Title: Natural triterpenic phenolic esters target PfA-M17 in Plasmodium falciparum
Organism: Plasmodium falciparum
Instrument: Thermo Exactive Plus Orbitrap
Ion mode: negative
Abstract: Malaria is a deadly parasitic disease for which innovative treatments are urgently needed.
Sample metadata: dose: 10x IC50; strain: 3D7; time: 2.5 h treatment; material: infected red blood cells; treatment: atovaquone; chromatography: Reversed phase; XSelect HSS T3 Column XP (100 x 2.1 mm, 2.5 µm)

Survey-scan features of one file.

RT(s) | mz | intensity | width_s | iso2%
400 | 216.928 | 1.4e6 | 10 | -
404 | 140.976 | 2.7e6 | 3 | -
404 | 116.928 | 1.3e6 | 10 | -
404 | 292.914 | 5.8e5 | 7 | -
405 | 156.990 | 1.5e6 | 9 | -
405 | 196.894 | 7.2e5 | 46 | -
407 | 194.965 | 5.6e5 | 4 | -
407 | 194.925 | 4.5e5 | 3 | -
407 | 140.976 | 3.0e6 | 3 | -
408 | 116.928 | 1.2e6 | 2 | -
408 | 96.833 | 6.9e5 | 5 | -
408 | 96.959 | 6.8e5 | 8 | -
408 | 96.956 | 4.9e5 | 3 | -
408 | 156.990 | 1.9e6 | 2 | -
409 | 98.973 | 3.4e6 | 9 | -
409 | 194.966 | 5.3e5 | 3 | -
409 | 122.966 | 8.3e5 | 8 | -
409 | 194.927 | 5.2e5 | 6 | -
410 | 140.976 | 3.3e6 | 3 | -
410 | 292.914 | 1.1e6 | 7 | -
411 | 178.939 | 1.1e6 | 6 | -
412 | 116.928 | 1.2e6 | 22 | -
413 | 140.976 | 3.7e6 | 4 | -
413 | 178.939 | 1.2e6 | 3 | -
414 | 294.926 | 4.5e6 | 13 | -
415 | 96.976 | 2.4e6 | 3 | -
415 | 96.979 | 1.0e6 | 3 | -
415 | 122.966 | 8.8e5 | 6 | -
415 | 97.974 | 7.2e5 | 2 | -
415 | 96.982 | 1.1e6 | 9 | -
415 | 96.834 | 9.5e5 | 3 | -
416 | 178.939 | 1.4e6 | 2 | -
416 | 158.925 | 1.2e6 | 11 | -
416 | 292.914 | 1.3e6 | 10 | -
417 | 194.941 | 2.9e6 | 13 | -
417 | 345.069 | 9.2e5 | 19 | -
417 | 292.931 | 1.9e6 | 32 | -
418 | 206.085 | 5.7e5 | 5 | -
419 | 96.976 | 3.0e6 | 7 | -
419 | 96.995 | 2.2e6 | 2 | -
419 | 96.962 | 1.6e6 | 9 | -
419 | 96.833 | 1.3e6 | 5 | -
419 | 97.106 | 6.9e5 | 7 | -
419 | 96.986 | 4.7e5 | 6 | -
419 | 292.959 | 4.5e5 | 8 | -
419 | 96.963 | 2.0e6 | 4 | -
419 | 122.966 | 8.6e5 | 3 | -
419 | 194.926 | 8.3e5 | 7 | -
419 | 304.114 | 7.4e5 | 17 | -
420 | 140.976 | 4.2e6 | 6 | -
420 | 96.996 | 2.8e6 | 4 | -
420 | 292.929 | 1.9e6 | 21 | -
420 | 96.983 | 1.6e6 | 3 | -
420 | 96.957 | 1.5e6 | 5 | -
420 | 96.956 | 1.2e6 | 8 | -
420 | 194.911 | 6.0e5 | 10 | -
420 | 96.953 | 4.9e5 | 5 | -
420 | 96.973 | 2.8e6 | 5 | -
420 | 96.978 | 1.9e6 | 7 | -
420 | 178.939 | 1.8e6 | 7 | -
420 | 96.956 | 1.2e6 | 9 | -
420 | 402.091 | 4.8e5 | 17 | -
421 | 96.943 | 2.9e6 | 3 | -
421 | 96.965 | 2.9e6 | 4 | -
421 | 96.959 | 1.3e6 | 5 | -
421 | 96.982 | 1.2e6 | 7 | -
421 | 176.056 | 6.3e5 | 19 | -
421 | 96.997 | 5.6e5 | 2 | -
421 | 96.964 | 2.5e6 | 3 | -
421 | 96.833 | 1.5e6 | 3 | -
421 | 490.880 | 6.3e5 | 30 | -
422 | 96.971 | 4.4e6 | 5 | -
422 | 96.995 | 3.5e6 | 3 | -
422 | 96.976 | 3.1e6 | 2 | -
422 | 176.938 | 2.1e6 | 7 | -
422 | 392.904 | 1.7e6 | 31 | -
422 | 96.980 | 1.5e6 | 3 | -
424 | 156.990 | 4.8e6 | 14 | -
424 | 293.926 | 1.3e6 | 29 | -
424 | 537.737 | 5.3e5 | 27 | -
424 | 292.915 | 2.0e6 | 9 | -
424 | 684.829 | 1.8e6 | 30 | -
424 | 158.925 | 1.5e6 | 13 | -
425 | 176.932 | 1.2e6 | 20 | -
425 | 178.939 | 1.6e6 | 3 | -
425 | 194.559 | 6.8e5 | 3 | -
426 | 195.950 | 1.5e6 | 30 | -
426 | 300.908 | 5.2e5 | 28 | -
427 | 156.990 | 4.7e6 | 2 | -
427 | 194.926 | 1.1e6 | 4 | -
427 | 194.909 | 5.7e5 | 7 | -
428 | 96.962 | 2.9e6 | 3 | -
428 | 96.996 | 1.6e6 | 4 | -
428 | 139.980 | 1.2e6 | 24 | -
428 | 195.021 | 9.8e5 | 10 | -
428 | 194.975 | 4.6e5 | 10 | -
429 | 194.957 | 1.0e6 | 5 | -
429 | 194.966 | 8.1e5 | 5 | -
429 | 292.934 | 7.0e5 | 26 | -
430 | 194.952 | 1.7e6 | 12 | -
430 | 178.939 | 1.5e6 | 3 | -
430 | 132.946 | 6.8e5 | 41 | -
431 | 194.950 | 3.3e6 | 9 | -
431 | 176.939 | 1.1e6 | 7 | -
431 | 194.953 | 8.6e5 | 9 | -
431 | 245.042 | 1.5e6 | 13 | -
431 | 220.942 | 1.3e6 | 52 | -
431 | 139.980 | 1.2e6 | 18 | -
432 | 294.926 | 4.7e6 | 10 | -
432 | 178.940 | 1.2e6 | 7 | -
432 | 194.958 | 8.1e5 | 5 | -
432 | 194.932 | 7.2e5 | 6 | -
432 | 292.914 | 1.3e6 | 9 | -
432 | 292.915 | 1.2e6 | 5 | -
432 | 194.926 | 9.3e5 | 5 | -
432 | 496.862 | 6.1e5 | 26 | -
432 | 194.929 | 4.9e5 | 9 | -
432 | 398.885 | 4.5e5 | 33 | -
433 | 194.966 | 9.9e5 | 3 | -
435 | 194.960 | 5.8e5 | 6 | -
436 | 194.942 | 2.3e6 | 6 | -
436 | 122.966 | 1.3e6 | 31 | -
436 | 194.966 | 7.3e5 | 3 | -
439 | 156.990 | 1.9e6 | 3 | -
439 | 429.057 | 1.3e6 | 6 | -
440 | 650.928 | 6.9e5 | 6 | -
440 | 552.952 | 1.7e6 | 7 | 6
441 | 519.051 | 8.5e5 | 6 | -
443 | 193.035 | 2.3e6 | 16 | -
443 | 116.928 | 1.0e6 | 12 | -
443 | 261.028 | 2.0e6 | 15 | 6
443 | 141.016 | 1.9e6 | 5 | -
444 | 216.928 | 1.2e6 | 6 | -
444 | 96.963 | 5.8e5 | 2 | -
444 | 194.942 | 5.3e5 | 5 | -
445 | 140.986 | 5.4e5 | 4 | -
446 | 412.881 | 1.3e6 | 12 | -
446 | 510.858 | 5.7e5 | 18 | -
446 | 423.029 | 5.7e5 | 7 | -
447 | 314.905 | 1.3e6 | 11 | -
447 | 204.123 | 9.9e5 | 6 | -
447 | 141.016 | 3.1e6 | 4 | -
447 | 216.928 | 1.8e6 | 9 | -
448 | 178.972 | 2.6e6 | 12 | -
448 | 153.103 | 6.6e5 | 8 | -
448 | 158.118 | 6.5e5 | 13 | -
449 | 285.254 | 6.1e5 | 6 | -
450 | 372.080 | 1.3e6 | 8 | -
450 | 236.077 | 7.9e5 | 13 | -
450 | 288.217 | 7.3e5 | 6 | -
450 | 110.975 | 5.3e5 | 16 | -
451 | 274.104 | 4.3e6 | 7 | 1
451 | 141.016 | 4.1e6 | 5 | 1
451 | 119.035 | 1.1e6 | 54 | 40
451 | 89.024 | 7.3e5 | 24 | -
451 | 423.091 | 1.1e6 | 6 | -
451 | 304.229 | 1.0e6 | 6 | -
451 | 150.055 | 9.4e5 | 5 | -
452 | 217.002 | 1.1e6 | 11 | -
453 | 325.114 | 2.2e6 | 6 | -
453 | 349.053 | 1.3e6 | 5 | -
453 | 172.134 | 7.3e5 | 4 | -
454 | 289.212 | 4.3e6 | 7 | 1
454 | 387.009 | 2.7e6 | 4 | 3
454 | 402.091 | 2.0e6 | 5 | 2
454 | 140.986 | 9.1e5 | 12 | -
454 | 219.087 | 4.6e5 | 7 | -
455 | 280.239 | 1.6e6 | 4 | -
455 | 310.201 | 6.6e5 | 4 | -
455 | 344.243 | 4.7e5 | 4 | -
455 | 345.275 | 4.6e5 | 4 | -
456 | 132.946 | 2.8e6 | 2 | -
456 | 122.975 | 7.3e5 | 11 | -
456 | 273.218 | 5.4e5 | 4 | -
456 | 130.051 | 5.1e5 | 5 | -
456 | 195.042 | 4.7e5 | 8 | 34
457 | 177.040 | 3.5e6 | 20 | 1
457 | 250.157 | 2.6e6 | 3 | 32
457 | 316.215 | 1.9e6 | 3 | 34
457 | 286.134 | 1.5e6 | 3 | 64
457 | 249.173 | 1.3e6 | 3 | 33
457 | 321.230 | 1.3e6 | 2 | 30
457 | 326.988 | 1.2e6 | 5 | -
457 | 155.001 | 8.4e5 | 14 | -
457 | 320.199 | 8.2e5 | 3 | 32
457 | 174.956 | 6.8e5 | 10 | -
457 | 103.040 | 6.7e5 | 20 | -
457 | 211.074 | 6.0e5 | 4 | 37
457 | 248.142 | 5.2e5 | 2 | -
457 | 308.199 | 4.9e5 | 4 | 27
457 | 214.113 | 1.9e6 | 3 | 67
457 | 284.155 | 1.2e6 | 3 | 67
457 | 216.092 | 1.1e6 | 4 | 63
457 | 134.894 | 1.0e6 | 5 | -
457 | 270.139 | 8.3e5 | 4 | 74
457 | 116.972 | 4.5e5 | 5 | -
458 | 134.943 | 1.6e6 | 7 | -
458 | 154.928 | 1.2e6 | 5 | -
458 | 197.807 | 4.2e6 | 5 | 46
458 | 195.810 | 3.3e6 | 5 | -
